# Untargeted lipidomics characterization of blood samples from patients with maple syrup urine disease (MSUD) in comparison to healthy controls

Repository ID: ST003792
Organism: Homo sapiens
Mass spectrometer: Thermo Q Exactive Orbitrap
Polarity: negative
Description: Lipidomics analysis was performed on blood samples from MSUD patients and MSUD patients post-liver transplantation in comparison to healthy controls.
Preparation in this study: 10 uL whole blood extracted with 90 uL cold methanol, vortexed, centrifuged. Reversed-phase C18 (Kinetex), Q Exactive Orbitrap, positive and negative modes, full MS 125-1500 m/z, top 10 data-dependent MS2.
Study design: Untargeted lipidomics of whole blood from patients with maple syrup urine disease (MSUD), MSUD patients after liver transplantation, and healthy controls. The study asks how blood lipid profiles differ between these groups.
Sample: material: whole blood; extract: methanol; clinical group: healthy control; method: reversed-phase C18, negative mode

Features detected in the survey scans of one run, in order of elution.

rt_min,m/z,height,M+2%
2.59,282.2443,3.7e4,-
2.59,355.3218,3.5e4,-
2.59,916.5368,3.0e4,-
2.59,236.9921,2.2e4,-
2.59,836.5078,1.6e4,-
2.59,590.3828,1.4e5,-
2.59,818.5198,1.0e5,-
2.59,893.5405,5.7e4,-
2.59,403.3066,2.8e4,-
2.59,656.4354,2.7e4,-
2.59,429.3370,2.5e4,-
2.59,658.4902,2.5e4,-
2.59,493.3535,2.4e4,-
2.59,433.3326,2.3e4,-
2.59,383.3532,2.1e4,-
2.60,501.3952,8.8e4,-
2.60,1190.5854,7.3e4,-
2.60,446.3311,5.4e4,-
2.60,713.8893,4.9e4,-
2.60,597.5007,4.8e4,-
2.60,381.3375,4.2e4,-
2.60,1206.5808,3.2e4,-
2.60,465.0087,2.8e4,-
2.60,513.3796,2.5e4,-
2.60,461.0150,1.9e4,-
2.61,495.3157,1.0e5,-
2.61,894.6068,6.6e4,-
2.61,503.4108,6.3e4,-
2.61,441.3949,5.6e4,-
2.61,451.3797,2.5e4,-
2.61,183.0654,2.1e4,-
2.61,578.4872,1.8e4,-
2.63,932.5869,1.0e5,-
2.63,473.2828,8.5e4,-
2.63,866.5185,6.8e4,-
2.63,998.6147,6.0e4,-
2.63,423.3846,5.7e4,-
2.63,429.0508,2.0e4,-
2.63,785.4806,1.9e4,-
2.63,287.1138,1.8e4,-
2.63,331.1400,1.4e4,-
2.63,141.0908,1.3e4,-
2.64,333.2800,1.8e5,-
2.64,415.3219,1.6e5,-
2.64,892.5919,1.2e5,-
2.64,728.8944,6.8e4,-
2.64,697.4892,5.5e4,-
2.64,645.4013,4.9e4,-
2.64,1063.0267,4.5e4,-
2.64,1000.6277,4.1e4,-
2.64,309.2800,1.8e4,-
2.64,261.0979,1.2e4,-
2.64,451.3430,1.1e5,-
2.64,461.1162,6.0e4,-
2.64,386.3277,5.0e4,-
2.64,618.4143,4.6e4,-
2.64,782.4970,4.4e4,-
2.64,396.2180,4.0e4,-
2.64,838.5232,3.7e4,-
2.64,520.3931,1.7e4,-
2.65,509.3303,1.5e5,-
2.65,903.4630,1.3e5,-
2.65,575.4681,1.2e5,-
2.65,917.5397,9.0e4,-
2.65,1026.5603,6.9e4,-
2.65,834.5512,6.4e4,-
2.65,242.1759,5.8e4,-
2.65,409.3688,4.3e4,-
2.65,768.4826,4.0e4,-
2.65,475.3432,2.5e4,-
2.66,830.5195,1.3e5,-
2.66,507.3511,1.3e5,-
2.66,741.9023,1.0e5,-
2.66,868.5339,8.8e4,-
2.66,930.5701,6.9e4,-
2.66,527.3949,6.8e4,-
2.66,810.4926,6.3e4,-
2.66,731.4881,5.8e4,-
2.66,173.1173,4.0e4,-
2.66,477.3950,3.1e4,-
2.66,129.0179,3.0e4,-
2.67,425.2759,1.8e5,-
2.67,1010.5666,1.7e5,35
2.67,368.2419,1.4e5,-
2.67,295.2064,1.2e5,-
2.67,539.5043,1.0e5,-
2.67,784.4759,7.3e4,-
2.67,832.5338,7.3e4,-
2.67,653.4628,7.2e4,-
2.67,243.1237,5.7e4,-
2.67,211.1333,4.8e4,-
2.67,281.2410,4.8e4,-
2.67,241.1804,4.8e4,-
2.67,898.4327,4.7e4,-
2.67,443.2426,4.5e4,-
2.67,497.1675,4.4e4,-
2.67,919.5520,4.3e4,-
2.67,139.0057,4.2e4,-
2.67,271.1185,3.6e4,-
2.67,421.3689,3.3e4,-
2.67,218.0058,3.0e4,-
2.67,169.1224,2.9e4,-
2.69,463.3458,1.8e5,-
2.69,435.3475,1.7e5,-
2.69,605.4924,1.5e5,-
2.69,200.1329,1.5e5,-
2.69,757.6569,1.4e5,-
2.69,343.2848,1.3e5,-
2.69,159.9745,1.3e5,-
2.69,379.2522,1.3e5,-
2.69,447.2702,1.2e5,-
2.69,329.2695,1.1e5,-
2.69,445.3709,8.1e4,-
2.69,146.9647,7.9e4,-
2.69,199.1332,7.8e4,-
2.69,341.2230,7.3e4,-
2.69,460.2244,6.1e4,-
2.69,896.5655,5.8e4,-
2.69,459.2259,5.5e4,-
2.69,1098.8266,4.7e4,-
2.69,549.4525,4.4e4,-
2.69,287.9941,4.4e4,-
2.69,150.0007,4.1e4,-
2.69,212.9787,4.1e4,-
2.69,687.4610,3.7e4,-
2.69,311.1591,3.2e4,-
2.69,214.1888,2.6e4,-
2.70,677.4874,1.1e5,-
2.70,455.3384,7.2e4,-
2.70,441.2525,6.8e4,-
2.70,173.0809,5.2e4,-
2.70,155.0702,3.9e4,-
2.70,161.0992,3.0e4,-
2.70,301.1659,2.8e4,-
2.70,257.1391,2.8e4,-
2.70,499.3639,2.5e4,-
2.70,407.1875,2.1e4,-
2.70,183.1381,2.0e4,-
2.71,297.0465,7.8e4,-
2.71,231.0871,6.1e4,-
2.71,858.5489,4.5e4,-
2.71,468.2891,4.3e4,-
2.71,145.0857,4.3e4,-
2.71,243.0874,2.4e4,-
2.71,504.4140,2.0e4,-
2.71,221.1211,2.0e4,-
2.71,172.1414,1.6e4,-
2.71,916.5920,1.1e5,-
2.71,540.2714,1.1e5,-
2.71,840.5392,7.4e4,-
2.71,596.4298,6.9e4,-
2.71,529.4261,5.2e4,-
2.71,821.4350,4.7e4,-
2.71,1139.6694,4.4e4,-
2.71,730.4681,3.9e4,-
2.71,733.9053,3.7e4,-
2.72,641.5723,1.2e5,-
2.72,870.5492,1.1e5,-
2.72,639.5762,7.4e4,-
2.72,743.9002,7.0e4,-
2.72,914.5763,6.5e4,-
2.72,391.2837,6.2e4,67
2.72,848.5091,6.2e4,-
2.72,877.5465,3.4e4,-
2.72,327.2542,2.5e4,-
2.72,245.1393,2.1e4,-
2.72,611.5439,1.8e4,-
2.73,403.2642,1.5e5,-
2.73,470.2611,1.1e5,-
2.73,680.4515,8.8e4,-
2.73,918.6068,8.4e4,-
2.73,403.3065,5.7e4,-
2.73,156.9799,5.6e4,-
2.73,622.4452,5.5e4,-
2.73,860.5646,3.7e4,-
2.73,277.1841,3.7e4,-
2.73,459.3487,3.5e4,-
2.73,273.1347,3.4e4,-
2.73,758.4977,3.2e4,-
2.73,878.5543,3.2e4,-
2.73,451.3796,3.1e4,-
2.73,579.4995,3.0e4,-
2.73,429.2133,2.1e4,-
2.73,341.2062,2.0e4,-
2.73,331.2644,2.0e4,-
2.73,1123.6744,2.0e5,27
2.73,770.4982,1.8e5,-
2.73,703.5033,6.8e4,-
2.73,725.5208,5.9e4,-
2.73,800.5082,4.3e4,-
2.73,361.2783,3.2e4,-
2.73,481.3017,3.2e4,-
2.73,756.4838,3.1e4,-
2.73,569.4055,2.9e4,-
2.73,266.1516,2.7e4,-
2.73,760.5146,2.4e4,-
2.73,323.1687,2.2e4,-
2.73,315.1448,2.0e4,-
2.73,329.1609,1.8e4,-
2.74,492.3461,2.1e5,-
